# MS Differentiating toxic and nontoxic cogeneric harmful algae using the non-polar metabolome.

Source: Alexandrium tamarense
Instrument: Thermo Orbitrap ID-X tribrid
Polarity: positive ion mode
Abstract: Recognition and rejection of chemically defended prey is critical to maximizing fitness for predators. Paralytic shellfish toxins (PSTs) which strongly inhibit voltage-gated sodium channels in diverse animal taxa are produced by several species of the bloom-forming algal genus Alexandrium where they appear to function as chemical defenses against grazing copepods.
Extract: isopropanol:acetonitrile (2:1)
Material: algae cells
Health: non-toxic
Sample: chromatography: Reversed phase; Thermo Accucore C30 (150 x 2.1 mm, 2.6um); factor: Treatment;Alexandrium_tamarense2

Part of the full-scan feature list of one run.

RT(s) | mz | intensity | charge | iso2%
473 | 1822.494 | 1.0e6 | - | -
474 | 847.749 | 6.0e6 | 1 | -
474 | 1700.399 | 1.6e6 | - | -
474 | 874.786 | 1.5e6 | - | -
474 | 1594.401 | 1.2e6 | - | -
474 | 1651.387 | 8.5e5 | - | -
474 | 922.786 | 3.7e6 | 1 | -
474 | 875.789 | 1.8e6 | - | -
474 | 573.488 | 1.4e6 | - | -
474 | 950.817 | 1.4e6 | 1 | -
474 | 901.716 | 1.3e6 | - | -
474 | 801.696 | 8.9e5 | - | -
474 | 1624.369 | 7.7e5 | 1 | -
475 | 823.679 | 6.1e6 | 1 | 20
475 | 926.781 | 2.7e6 | 1 | 35
475 | 523.472 | 2.1e6 | 1 | -
475 | 545.456 | 1.5e6 | - | -
475 | 549.488 | 1.1e6 | 1 | -
475 | 1060.854 | 8.4e5 | - | -
475 | 1771.475 | 5.6e6 | 1 | 90
475 | 1643.413 | 2.2e6 | 1 | -
475 | 173.448 | 2.1e6 | - | -
475 | 1701.403 | 1.9e6 | 1 | -
475 | 1751.419 | 1.7e6 | 1 | -
475 | 1693.428 | 1.6e6 | 1 | -
475 | 1674.384 | 1.0e6 | - | -
475 | 1777.434 | 7.7e5 | - | -
475 | 860.771 | 7.6e5 | - | -
476 | 899.710 | 5.2e6 | 1 | -
476 | 1675.387 | 2.2e6 | 1 | 25
476 | 1486.109 | 1.7e6 | 1 | 65
476 | 1750.415 | 8.7e5 | - | -
476 | 910.786 | 8.5e5 | - | -
476 | 1850.957 | 8.0e5 | - | -
476 | 1475.200 | 4.7e6 | 1 | 48
476 | 856.739 | 3.7e6 | - | -
476 | 780.708 | 3.3e6 | 1 | -
476 | 1501.216 | 2.6e6 | 1 | 51
476 | 925.805 | 1.3e6 | - | -
476 | 1724.400 | 9.2e5 | 1 | -
476 | 1574.161 | 8.1e5 | - | -
476 | 909.765 | 7.5e5 | - | -
477 | 1648.446 | 5.9e6 | 1 | 63
477 | 754.692 | 3.2e6 | - | -
477 | 536.438 | 1.0e6 | - | -
477 | 1776.432 | 7.6e5 | - | -
477 | 1807.509 | 7.4e5 | 1 | -
477 | 764.749 | 6.3e6 | 1 | 19
477 | 1646.447 | 2.7e6 | - | -
477 | 876.713 | 2.4e6 | - | -
477 | 1782.499 | 1.0e6 | - | -
477 | 767.653 | 9.5e5 | - | -
478 | 790.765 | 6.1e6 | 1 | 14
478 | 1174.880 | 3.5e6 | 1 | 38
478 | 877.870 | 2.7e6 | 1 | -
478 | 949.795 | 2.5e6 | - | -
478 | 851.854 | 2.2e6 | 1 | -
478 | 1797.490 | 2.2e6 | 1 | -
478 | 1000.869 | 1.8e6 | 1 | -
478 | 865.870 | 1.6e6 | 1 | -
478 | 1112.885 | 1.5e6 | - | -
478 | 1025.873 | 1.5e6 | - | -
478 | 1024.869 | 1.2e6 | - | -
478 | 766.650 | 1.1e6 | - | -
478 | 1014.885 | 9.7e5 | - | -
479 | 976.833 | 1.6e6 | 1 | -
479 | 854.760 | 1.4e6 | - | -
479 | 891.886 | 1.4e6 | 1 | -
479 | 1038.885 | 1.0e6 | - | -
479 | 1780.453 | 7.7e5 | - | -
479 | 1774.494 | 4.7e6 | 1 | 37
479 | 1823.507 | 3.7e6 | 1 | 80
479 | 1849.521 | 1.6e6 | 1 | 61
479 | 974.817 | 1.1e6 | 1 | -
480 | 1016.864 | 4.5e6 | 1 | 29
480 | 1030.880 | 3.2e6 | 1 | 25
480 | 1040.864 | 3.1e6 | 1 | 36
480 | 951.741 | 2.0e6 | 1 | 20
480 | 932.770 | 1.8e6 | 1 | -
480 | 1054.880 | 1.8e6 | 1 | -
480 | 1800.508 | 1.6e6 | 1 | -
480 | 975.741 | 9.5e5 | 1 | -
480 | 1015.889 | 9.4e5 | - | -
480 | 1014.849 | 9.0e5 | - | -
480 | 1828.461 | 7.4e5 | 1 | 90
480 | 1138.901 | 4.2e6 | 1 | 37
480 | 1186.901 | 2.4e6 | 1 | -
480 | 1384.035 | 8.5e5 | - | -
480 | 1778.442 | 8.4e5 | 1 | -
480 | 1167.856 | 7.8e5 | 1 | -
481 | 806.724 | 1.6e6 | 1 | -
481 | 902.760 | 1.2e6 | 1 | -
481 | 1778.234 | 7.9e5 | 1 | 82
482 | 899.790 | 3.0e6 | - | -
482 | 901.726 | 1.1e6 | - | -
482 | 1728.430 | 1.0e6 | 1 | 70
482 | 925.805 | 7.3e5 | - | -
482 | 1697.460 | 6.3e6 | 1 | 70
482 | 966.848 | 5.4e6 | 1 | 23
482 | 1671.444 | 3.1e6 | 1 | -
